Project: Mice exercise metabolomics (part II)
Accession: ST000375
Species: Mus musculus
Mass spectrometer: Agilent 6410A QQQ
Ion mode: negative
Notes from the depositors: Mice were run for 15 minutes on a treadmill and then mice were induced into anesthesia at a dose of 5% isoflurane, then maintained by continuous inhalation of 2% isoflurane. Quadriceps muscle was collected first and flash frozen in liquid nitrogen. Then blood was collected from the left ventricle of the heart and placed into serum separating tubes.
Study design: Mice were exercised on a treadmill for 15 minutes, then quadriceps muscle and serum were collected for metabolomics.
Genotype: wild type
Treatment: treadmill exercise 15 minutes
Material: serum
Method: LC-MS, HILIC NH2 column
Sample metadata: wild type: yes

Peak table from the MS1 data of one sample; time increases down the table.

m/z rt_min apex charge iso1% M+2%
194.914 26.12 1.1e3 - - -
156.948 26.12 1.1e3 - - -
398.863 26.12 9.8e2 - - -
380.910 26.12 9.3e2 - - -
325.021 26.15 9.8e2 1 28 -
274.888 26.15 9.7e2 - - -
364.894 26.17 2.4e3 - - -
155.951 26.17 1.4e3 - - -
299.826 26.17 1.0e3 - - -
306.085 26.17 9.8e2 - - -
314.911 26.20 2.1e3 - - -
198.960 26.20 9.8e2 - - -
219.852 26.20 8.6e2 - - -
338.899 26.22 1.5e3 - - -
297.828 26.22 1.2e3 - - -
705.993 26.22 8.1e2 - - -
136.942 26.23 3.2e3 - - -
255.238 26.23 2.9e3 - - -
474.847 26.23 1.6e3 1 47 -
283.270 26.23 1.5e3 - - -
261.062 26.23 1.2e3 - - -
276.937 26.23 1.2e3 - - -
194.909 26.23 1.1e3 - - -
255.829 26.23 1.1e3 - - -
191.024 26.23 8.6e2 - - -
199.809 26.23 8.2e2 - - -
396.870 26.25 3.2e3 - - -
157.129 26.25 1.2e3 - - -
173.963 26.27 2.5e3 - - -
306.080 26.27 1.2e3 - - -
194.941 26.27 8.8e2 - - -
398.871 26.27 8.1e2 - - -
249.042 26.28 1.7e3 - - -
186.982 26.28 8.2e2 - - -
414.882 26.30 9.6e2 - - -
370.875 26.32 8.9e2 - - -
233.931 26.33 3.0e3 - - -
155.954 26.33 1.4e3 - - -
272.890 26.33 1.2e3 - - -
173.965 26.35 2.3e3 - - -
311.915 26.35 1.7e3 - - -
332.919 26.35 1.7e3 - - -
196.913 26.35 1.3e3 - - -
287.916 26.38 1.6e3 - - -
160.847 26.38 1.3e3 - - -
487.284 26.38 8.9e2 - - -
136.942 26.40 3.1e3 - - -
214.920 26.40 1.6e3 - - -
260.926 26.40 1.3e3 - - -
198.959 26.40 8.4e2 - - -
325.022 26.40 8.2e2 - - -
274.886 26.42 9.6e2 - - -
442.871 26.42 9.5e2 - - -
398.867 26.42 8.6e2 - - -
292.897 26.43 3.0e3 - - -
234.927 26.43 2.8e3 - - -
174.959 26.43 2.4e3 - - -
143.111 26.43 8.1e2 - - -
257.931 26.45 2.2e3 - - -
248.978 26.45 1.7e3 - - -
338.902 26.45 1.6e3 - - -
247.048 26.47 3.9e3 - - -
234.930 26.47 2.8e3 - - -
156.951 26.47 1.1e3 - - -
335.908 26.48 1.9e3 - - -
314.915 26.50 1.9e3 - - -
255.244 26.52 2.8e3 - - -
259.930 26.52 1.7e3 - - -
397.874 26.52 9.4e2 - - -
329.933 26.52 8.2e2 - - -
283.275 26.53 1.3e3 - - -
380.915 26.53 8.6e2 - - -
396.870 26.57 2.5e3 - - -
214.921 26.57 1.5e3 - - -
195.819 26.57 1.4e3 - - -
272.892 26.57 1.2e3 - - -
196.909 26.57 1.2e3 - - -
299.823 26.57 1.1e3 - - -
395.870 26.57 8.5e2 - - -
209.074 26.57 8.2e2 - - -
174.963 26.58 2.7e3 - - -
162.848 26.58 1.1e3 - - -
261.062 26.60 1.5e3 - - -
380.908 26.60 9.9e2 - - -
193.062 26.60 9.2e2 - - -
397.868 26.60 8.3e2 - - -
255.238 26.62 2.9e3 - - -
194.914 26.62 1.3e3 - - -
198.961 26.62 8.7e2 - - -
259.928 26.63 1.5e3 - - -
276.936 26.63 1.1e3 - - -
330.926 26.65 3.3e3 1 30 -
313.918 26.65 1.3e3 - - -
364.895 26.67 2.4e3 - - -
234.936 26.70 3.1e3 - - -
156.956 26.70 1.5e3 - - -
366.892 26.70 1.3e3 - - -
338.909 26.70 1.1e3 - - -
173.964 26.72 3.0e3 - - -
194.917 26.72 1.5e3 - - -
192.074 26.72 1.0e3 - - -
199.814 26.72 1.0e3 - - -
290.913 26.72 8.6e2 - - -
257.938 26.73 1.9e3 - - -
299.829 26.73 1.5e3 - - -
433.301 26.73 1.3e3 - - -
276.944 26.73 9.7e2 - - -
155.954 26.75 1.7e3 - - -
208.078 26.75 1.7e3 - - -
276.938 26.75 1.4e3 - - -
257.931 26.77 2.0e3 - - -
156.952 26.77 1.1e3 - - -
171.147 26.77 9.5e2 - - -
517.280 26.77 9.2e2 - - -
132.945 26.77 8.5e2 - - -
173.972 26.78 3.1e3 - - -
364.902 26.78 2.4e3 - - -
287.925 26.78 1.9e3 - - -
325.032 26.78 1.5e3 1 33 -
157.137 26.78 1.4e3 - - -
470.263 26.78 9.8e2 1 44 -
198.967 26.78 8.2e2 - - -
160.850 26.80 1.4e3 - - -
477.272 26.80 1.3e3 - - -
311.920 26.80 1.3e3 - - -
211.938 26.80 1.0e3 - - -
186.985 26.80 8.6e2 - - -
136.945 26.82 3.6e3 - - -
174.962 26.82 3.0e3 - - -
283.271 26.82 1.3e3 - - -
174.968 26.83 2.7e3 - - -
433.307 26.83 2.0e3 - - -
297.836 26.83 1.9e3 - - -
208.082 26.83 1.3e3 - - -
177.050 26.83 9.3e2 - - -
529.294 26.83 8.9e2 - - -
449.294 26.85 1.2e3 - - -
199.811 26.85 1.1e3 - - -
263.062 26.85 9.2e2 - - -
463.275 26.85 8.0e2 - - -
488.286 26.87 1.0e3 - - -
505.281 26.87 9.8e2 - - -
444.250 26.87 9.5e2 - - -
293.898 26.87 8.7e2 - - -
257.826 26.90 2.3e3 - - -
197.815 26.90 1.9e3 - - -
250.989 26.90 1.0e3 - - -
581.366 26.90 9.8e2 - - -
607.386 26.90 8.8e2 - - -
503.279 26.92 2.4e3 - - -
186.979 26.92 1.3e3 - - -
280.988 26.92 1.3e3 - - -
162.846 26.92 1.1e3 - - -
390.258 26.92 1.0e3 - - -
470.258 26.92 9.7e2 - - -
487.293 26.93 2.9e3 1 38 69
235.189 26.93 2.5e3 - - -
299.826 26.93 1.4e3 - - -
444.980 26.93 1.2e3 - - -
197.002 26.93 8.4e2 - - -
274.889 26.93 8.4e2 - - -
394.985 26.93 8.3e2 - - -
312.914 26.95 2.8e3 - - -
635.361 26.95 1.6e3 - - -
380.983 26.95 1.4e3 - - -
194.918 26.95 1.3e3 - - -
174.067 26.95 1.2e3 - - -
311.918 26.95 1.2e3 - - -
116.970 26.95 1.2e3 - - -
156.952 26.95 1.1e3 - - -
515.288 26.95 1.1e3 1 41 -
212.939 26.95 8.8e2 - - -
233.931 26.97 3.4e3 - - -
255.829 26.97 2.5e3 - - -
195.816 26.97 1.7e3 - - -
199.177 26.97 1.6e3 - - -
461.282 26.97 1.5e3 - - -
285.109 26.97 1.5e3 - - -
271.164 26.97 1.4e3 - - -
494.972 26.97 1.4e3 - - -
430.980 26.97 1.1e3 - - -
337.905 26.97 9.7e2 - - -
345.095 26.97 9.0e2 - - -
433.301 26.98 2.5e3 - - -
171.145 26.98 1.6e3 - - -
594.967 26.98 9.9e2 - - -
663.359 26.98 9.1e2 - - -
473.282 26.98 8.1e2 - - -
449.298 27.00 1.4e3 - - -
268.911 27.00 1.1e3 - - -
544.972 27.00 1.0e3 - - -
281.254 27.02 1.8e3 - - -
214.921 27.02 1.5e3 - - -
339.039 27.02 1.4e3 - - -
644.962 27.02 1.3e3 - - -
366.891 27.02 1.3e3 - - -
327.022 27.02 1.2e3 - - -
289.916 27.02 1.0e3 - - -
192.075 27.02 9.4e2 - - -
136.942 27.03 2.9e3 - - -
501.271 27.03 1.5e3 - - -
134.901 27.03 1.3e3 - - -
416.276 27.03 1.2e3 - - -
257.930 27.03 1.1e3 - - -
513.302 27.03 8.8e2 - - -
806.990 27.05 1.0e3 - - -
156.949 27.05 8.3e2 - - -
439.116 27.05 8.1e2 - - -
515.284 27.08 1.1e3 - - -
447.275 27.08 1.0e3 - - -
259.824 27.08 9.6e2 - - -
116.968 27.08 9.2e2 - - -
283.269 27.10 3.3e3 - - -
261.064 27.10 2.0e3 1 21 -
489.283 27.10 1.7e3 1 38 -
174.066 27.10 1.2e3 - - -
157.130 27.12 1.9e3 - - -
219.852 27.12 1.9e3 - - -
285.106 27.12 1.8e3 - - -
268.907 27.12 1.0e3 - - -
290.911 27.12 9.9e2 - - -
463.282 27.12 9.1e2 - - -
341.043 27.13 8.2e2 - - -
263.063 27.15 1.0e3 - - -
195.039 27.15 9.7e2 - - -
212.936 27.15 8.9e2 - - -
470.263 27.15 8.7e2 - - -
310.910 27.17 1.7e3 - - -
447.280 27.17 9.5e2 - - -
194.912 27.18 2.2e3 - - -
155.953 27.18 1.3e3 - - -
284.271 27.18 8.4e2 - - -
196.909 27.20 1.3e3 - - -
840.538 27.20 1.0e3 - - -
325.025 27.22 2.3e3 - - -
209.941 27.22 2.2e3 - - -
173.966 27.22 1.9e3 - - -
115.082 27.22 1.1e3 - - -
661.378 27.22 8.3e2 - - -
234.928 27.23 3.1e3 1 9 -
193.060 27.23 1.6e3 - - -
866.560 27.23 1.3e3 1 57 48
345.094 27.23 9.7e2 - - -
519.275 27.23 8.6e2 - - -
194.916 27.25 2.1e3 - - -
306.083 27.25 9.0e2 - - -
280.995 27.25 8.3e2 - - -
268.905 27.28 1.0e3 - - -
235.185 27.30 2.1e3 - - -
330.931 27.30 1.8e3 - - -
173.962 27.30 1.7e3 - - -
233.929 27.32 3.7e3 - - -
292.896 27.32 2.4e3 - - -
248.049 27.32 1.2e3 - - -
174.063 27.32 1.0e3 - - -
311.914 27.32 1.0e3 - - -
119.032 27.33 2.4e3 - - -
171.141 27.33 1.4e3 - - -
257.823 27.37 1.8e3 - - -
160.848 27.37 9.4e2 - - -
280.993 27.40 8.0e2 - - -
366.890 27.42 1.3e3 - - -
155.952 27.42 1.1e3 - - -
221.848 27.42 9.0e2 - - -
287.915 27.43 2.1e3 - - -
330.923 27.43 1.7e3 - - -
209.067 27.45 1.2e3 - - -
199.173 27.45 1.1e3 - - -
59.019 27.47 1.3e3 - - -
171.144 27.48 1.9e3 - - -
885.550 27.48 1.4e3 - - -
274.057 27.48 1.3e3 - - -
263.062 27.48 9.9e2 - - -
257.930 27.50 1.1e3 - - -
310.907 27.52 2.1e3 - - -
197.813 27.52 1.4e3 - - -
265.154 27.53 2.3e3 - - -
176.051 27.53 2.3e3 - - -
326.031 27.53 1.0e3 - - -
250.987 27.53 9.6e2 - - -
136.895 27.53 8.3e2 - - -
235.187 27.55 1.8e3 - - -
193.063 27.55 1.4e3 - - -
299.826 27.55 1.2e3 - - -
289.913 27.55 1.1e3 - - -
280.990 27.55 8.7e2 - - -
515.282 27.55 8.5e2 - - -
274.886 27.55 8.3e2 - - -
209.940 27.57 2.0e3 - - -
195.817 27.57 1.1e3 - - -
121.038 27.57 8.4e2 - - -
285.109 27.58 1.5e3 - - -
287.917 27.60 2.1e3 - - -
256.241 27.60 1.1e3 - - -
263.059 27.60 9.7e2 - - -
297.828 27.63 1.2e3 - - -
268.908 27.65 8.6e2 - - -
339.040 27.67 1.3e3 - - -
177.048 27.67 1.1e3 - - -
842.550 27.67 8.8e2 - - -
249.042 27.68 3.5e3 - - -
208.076 27.68 1.7e3 - - -
227.209 27.68 1.3e3 - - -
280.994 27.68 1.0e3 - - -
310.909 27.70 1.4e3 - - -
790.541 27.70 1.3e3 1 62 45
762.506 27.70 8.7e2 - - -
313.916 27.70 8.1e2 - - -
176.049 27.72 2.0e3 - - -
271.162 27.72 1.0e3 - - -
194.912 27.73 2.7e3 - - -
235.184 27.73 1.7e3 - - -
272.890 27.73 1.4e3 - - -
433.297 27.73 8.5e2 - - -
265.151 27.75 2.4e3 - - -
115.079 27.75 1.2e3 - - -
143.113 27.77 1.5e3 - - -
233.929 27.78 2.7e3 - - -
330.927 27.78 1.7e3 - - -
197.816 27.80 1.3e3 - - -
366.893 27.80 1.1e3 - - -
289.918 27.80 1.0e3 - - -
274.060 27.80 9.4e2 - - -
219.848 27.82 1.0e3 - - -
271.164 27.82 9.0e2 - - -
336.903 27.83 2.1e3 - - -
209.073 27.85 9.9e2 - - -
211.936 27.85 9.9e2 - - -
280.987 27.85 9.1e2 - - -
195.816 27.87 1.6e3 - - -
235.189 27.88 1.9e3 - - -
174.067 27.88 9.8e2 - - -
272.888 27.90 1.5e3 - - -
503.282 27.90 8.6e2 - - -
234.004 27.90 8.2e2 - - -
193.060 27.93 1.4e3 - - -
705.994 27.93 8.3e2 - - -
330.980 27.95 8.5e2 - - -
257.824 27.97 1.3e3 - - -
487.285 27.97 1.2e3 - - -
219.850 27.97 9.4e2 - - -
299.826 27.97 8.1e2 - - -
310.906 27.98 1.4e3 - - -
208.080 27.98 1.3e3 - - -
489.279 27.98 8.5e2 - - -
725.997 28.00 1.0e3 - - -
332.921 28.00 1.0e3 - - -
134.900 28.02 1.7e3 - - -
196.910 28.05 1.4e3 - - -
271.164 28.05 9.2e2 - - -
211.936 28.05 8.4e2 - - -
330.923 28.07 1.5e3 - - -
193.059 28.08 1.7e3 - - -
255.827 28.08 1.3e3 - - -
115.081 28.08 1.3e3 - - -
259.926 28.08 8.5e2 - - -
274.057 28.10 9.8e2 - - -
332.926 28.10 8.5e2 - - -
143.111 28.12 1.5e3 - - -
314.910 28.12 9.2e2 - - -
136.942 28.13 1.7e3 - - -
199.809 28.13 8.2e2 - - -
289.912 28.15 1.0e3 - - -
248.050 28.18 1.3e3 - - -
173.965 28.18 1.0e3 - - -
177.045 28.18 9.6e2 - - -
194.911 28.20 3.5e3 - - -
235.187 28.22 1.6e3 - - -
310.905 28.22 1.0e3 - - -
176.049 28.25 2.6e3 - - -
208.077 28.27 1.9e3 - - -
209.941 28.32 1.6e3 - - -
136.943 28.32 1.4e3 - - -
396.870 28.32 8.5e2 - - -
194.911 28.33 3.2e3 - - -
263.060 28.33 1.2e3 - - -
59.018 28.35 9.6e2 - - -
261.062 28.37 2.4e3 - - -
173.962 28.37 1.3e3 - - -
209.074 28.37 1.2e3 - - -
487.281 28.37 9.4e2 - - -
143.113 28.38 1.6e3 - - -
330.978 28.38 1.0e3 - - -
271.164 28.38 8.6e2 - - -
209.938 28.40 1.5e3 - - -
196.907 28.40 9.8e2 - - -
136.940 28.43 1.6e3 - - -
272.888 28.45 1.6e3 - - -
255.826 28.45 1.2e3 - - -
265.153 28.47 3.3e3 - - -
199.175 28.47 1.2e3 - - -
248.975 28.48 3.5e3 - - -
314.908 28.48 9.9e2 - - -
119.034 28.50 2.6e3 - - -
174.065 28.50 8.8e2 - - -
199.810 28.50 8.5e2 - - -
193.060 28.52 1.8e3 - - -
310.906 28.52 1.4e3 - - -
339.040 28.52 1.2e3 - - -
274.060 28.53 9.4e2 - - -
